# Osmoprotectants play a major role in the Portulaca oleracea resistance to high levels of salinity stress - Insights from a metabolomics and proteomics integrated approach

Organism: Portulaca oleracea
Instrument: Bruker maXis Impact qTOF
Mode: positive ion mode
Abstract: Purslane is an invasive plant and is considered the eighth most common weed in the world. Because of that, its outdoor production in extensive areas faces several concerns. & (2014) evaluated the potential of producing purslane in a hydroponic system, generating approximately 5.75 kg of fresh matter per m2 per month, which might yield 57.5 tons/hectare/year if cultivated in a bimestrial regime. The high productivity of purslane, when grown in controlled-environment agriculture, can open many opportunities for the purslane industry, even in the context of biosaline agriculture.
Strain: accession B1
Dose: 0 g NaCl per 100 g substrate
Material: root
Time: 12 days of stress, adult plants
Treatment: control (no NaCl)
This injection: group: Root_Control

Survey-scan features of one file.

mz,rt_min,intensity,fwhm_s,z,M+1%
948.024,0.08,1.2e3,3,-,-
810.753,0.08,1.2e3,4,-,-
796.737,0.08,1.2e3,3,-,-
1574.977,0.08,1.1e3,3,-,-
1311.917,0.08,1.0e3,3,-,-
599.577,0.08,1.0e3,3,-,-
1638.015,0.08,8.4e2,3,-,-
407.335,0.09,1.3e3,2,-,-
433.332,0.09,1.2e3,6,-,-
1005.796,0.09,1.2e3,2,-,-
432.279,0.09,1.2e3,3,-,-
424.365,0.09,1.2e3,5,-,-
345.279,0.09,1.1e3,2,-,-
308.150,0.09,1.1e3,3,-,-
353.274,0.09,9.2e2,3,-,-
352.212,0.09,1.3e3,3,-,-
397.297,0.09,1.3e3,2,-,-
298.346,0.09,1.3e3,2,-,-
468.390,0.09,1.3e3,4,-,-
382.368,0.09,1.2e3,2,-,-
487.451,0.10,1.2e3,3,-,-
526.431,0.10,1.2e3,3,-,-
628.376,0.10,9.2e2,4,-,-
782.721,0.10,8.4e2,3,-,-
935.644,0.11,1.0e3,3,-,-
440.869,0.15,7.0e2,3,-,-
867.618,0.19,8.4e2,5,-,-
897.142,0.19,7.5e2,3,-,-
330.176,0.19,7.4e2,4,-,-
372.319,0.21,1.0e3,19,-,-
489.806,0.22,8.8e2,7,-,-
306.891,0.24,7.4e2,5,-,-
289.250,0.25,1.2e3,14,-,-
294.178,0.25,7.6e2,3,-,-
471.795,0.27,9.8e2,9,-,-
664.471,0.29,8.3e2,6,-,-
468.389,0.29,7.8e2,9,-,-
758.884,0.29,7.0e2,4,-,-
372.884,0.29,1.2e3,12,-,-
352.944,0.29,1.1e3,6,-,-
461.364,0.29,8.4e2,7,-,-
526.431,0.31,8.4e2,8,-,-
983.702,0.31,7.2e2,2,-,-
868.122,0.32,8.6e2,5,-,-
317.282,0.33,1.2e3,12,-,-
415.272,0.33,9.2e2,7,-,-
492.838,0.34,6.8e2,3,-,-
506.852,0.34,6.8e2,6,-,-
486.305,0.35,1.1e3,13,-,-
455.312,0.35,9.1e2,5,-,-
477.822,0.36,6.9e2,3,-,-
604.835,0.38,7.9e2,5,-,-
299.873,0.38,7.0e2,10,-,-
867.619,0.39,8.6e2,5,-,-
719.856,0.39,8.2e2,4,-,-
372.885,0.42,1.0e3,9,-,-
739.536,0.44,8.0e2,17,-,-
354.285,0.44,7.7e2,6,-,-
438.379,0.44,1.1e3,44,-,-
295.921,0.44,8.6e2,8,-,-
720.190,0.44,8.5e2,6,-,-
681.828,0.44,7.2e2,6,-,-
299.873,0.45,1.0e3,28,-,-
809.578,0.45,8.4e2,13,-,-
509.849,0.45,7.6e2,7,-,-
526.430,0.46,9.1e2,3,-,-
506.851,0.47,8.6e2,4,-,-
489.807,0.47,7.6e2,6,-,-
642.804,0.49,6.7e2,5,-,-
700.511,0.49,7.3e2,3,-,-
477.821,0.51,7.6e2,6,-,-
373.934,0.51,7.0e2,11,-,-
307.301,0.53,7.8e2,4,-,-
317.115,0.53,7.8e2,4,-,-
495.832,0.54,9.6e2,21,-,-
397.273,0.54,7.9e2,4,-,-
604.834,0.56,8.1e2,17,-,-
300.930,0.56,7.5e2,8,-,-
490.860,0.57,9.5e2,33,-,-
339.345,0.58,1.0e3,22,-,-
839.102,0.58,8.2e2,10,-,-
700.841,0.58,7.3e2,8,-,-
868.122,0.58,7.5e2,6,-,-
471.796,0.59,1.0e3,12,-,-
431.242,0.59,9.8e2,18,-,-
295.921,0.59,8.8e2,10,-,-
468.388,0.59,7.3e2,6,-,-
751.537,0.60,8.9e2,2,-,-
720.189,0.60,7.1e2,5,-,-
739.538,0.61,8.1e2,3,-,-
897.142,0.61,7.8e2,4,-,-
345.136,0.63,1.1e3,7,-,-
315.157,0.63,1.0e3,21,-,-
372.886,0.63,9.8e2,3,-,-
372.320,0.63,8.4e2,13,-,-
373.933,0.64,9.2e2,10,-,-
509.850,0.67,9.0e2,5,-,-
1013.225,0.67,6.8e2,4,-,-
300.897,0.68,1.1e3,50,-,-
308.195,0.68,9.0e2,8,-,-
306.893,0.70,9.6e2,18,-,-
954.682,0.70,7.3e2,6,-,-
339.346,0.71,9.3e2,9,-,-
362.867,0.71,8.4e2,11,-,-
371.227,0.72,9.0e2,8,-,-
377.327,0.72,8.7e2,4,-,-
431.239,0.72,8.5e2,4,-,-
780.556,0.72,8.0e2,6,-,-
758.882,0.73,8.8e2,6,-,-
359.316,0.73,8.3e2,6,-,-
295.923,0.73,7.8e2,8,-,-
297.242,0.73,7.5e2,4,-,-
287.236,0.74,7.8e2,6,-,-
780.556,0.75,8.0e2,6,2,87
925.659,0.76,9.2e2,9,-,-
372.319,0.78,1.1e3,15,-,-
353.267,0.78,8.9e2,47,-,-
758.549,0.78,8.6e2,5,-,-
722.516,0.78,8.2e2,6,-,-
896.641,0.78,9.4e2,4,-,-
492.883,0.78,9.1e2,11,-,-
810.078,0.78,8.7e2,6,-,-
752.036,0.78,7.0e2,7,-,-
486.307,0.79,1.1e3,33,-,-
311.894,0.79,8.6e2,5,-,-
331.922,0.80,7.9e2,9,-,-
352.942,0.81,7.6e2,6,-,-
287.235,0.81,7.0e2,4,-,-
378.900,0.82,1.2e3,21,-,-
372.884,0.82,9.9e2,15,-,-
362.866,0.84,8.6e2,6,-,-
868.120,0.84,7.2e2,4,-,-
681.160,0.85,7.7e2,5,-,-
471.795,0.86,9.0e2,12,-,-
345.144,0.86,8.4e2,7,-,-
587.358,0.88,9.1e2,18,-,-
739.536,0.88,8.9e2,9,-,-
925.660,0.88,7.7e2,4,-,-
722.513,0.88,7.2e2,3,-,-
797.579,0.88,7.0e2,9,-,-
415.272,0.89,7.3e2,5,-,-
781.056,0.89,7.0e2,4,-,-
526.431,0.90,9.2e2,10,-,-
751.535,0.90,7.2e2,14,-,-
723.017,0.91,7.9e2,3,-,-
360.322,0.91,7.0e2,7,-,-
477.822,0.92,1.2e3,16,-,-
495.832,0.92,1.2e3,26,-,-
480.166,0.92,8.6e2,2,-,-
575.172,0.92,8.5e2,3,-,-
468.164,0.92,7.9e2,2,-,-
466.150,0.92,7.9e2,3,-,-
397.272,0.92,7.7e2,4,-,-
598.171,0.93,1.1e3,6,-,-
406.329,0.93,1.0e3,17,-,-
350.116,0.93,9.6e2,3,-,-
447.158,0.93,9.0e2,3,-,-
287.147,0.93,6.9e2,3,-,-
564.162,0.93,9.6e2,3,-,-
474.826,0.93,8.3e2,3,-,-
637.188,0.94,1.1e3,2,-,-
639.202,0.94,9.7e2,3,-,-
506.854,0.94,9.7e2,10,-,-
352.897,0.94,8.8e2,2,-,-
323.074,0.95,1.3e3,3,-,-
509.848,0.95,1.3e3,13,-,-
541.168,0.95,1.0e3,3,-,-
508.196,0.95,1.0e3,3,-,-
486.164,0.95,9.9e2,5,-,-
479.130,0.95,7.9e2,2,-,-
839.100,0.95,7.5e2,2,-,-
445.147,0.95,7.5e2,3,-,-
289.092,0.96,1.3e3,4,-,-
326.122,0.96,1.3e3,8,-,-
522.211,0.96,1.2e3,2,-,-
346.128,0.96,1.2e3,2,-,-
327.129,0.96,1.1e3,5,-,-
391.139,0.96,1.1e3,3,-,-
493.169,0.96,9.5e2,3,-,-
546.157,0.96,6.9e2,2,-,-
473.828,0.97,1.2e3,30,-,-
345.085,0.97,1.1e3,5,-,-
500.144,0.97,1.1e3,5,-,-
649.247,0.97,1.0e3,3,-,-
373.129,0.97,9.8e2,3,-,-
314.102,0.97,9.3e2,4,-,-
341.111,0.98,1.2e3,2,-,-
838.598,0.98,1.1e3,17,-,-
331.136,0.98,9.7e2,5,-,-
385.090,0.98,8.0e2,2,-,-
315.087,0.98,7.9e2,3,-,-
337.119,0.98,1.3e3,3,-,-
411.105,0.98,9.0e2,3,-,-
492.838,0.98,8.6e2,12,-,-
379.070,0.98,8.5e2,2,-,-
387.144,0.99,1.3e3,2,-,-
409.162,0.99,1.1e3,3,-,-
397.269,0.99,8.8e2,5,-,-
664.473,0.99,8.1e2,3,-,-
377.054,0.99,8.0e2,5,-,-
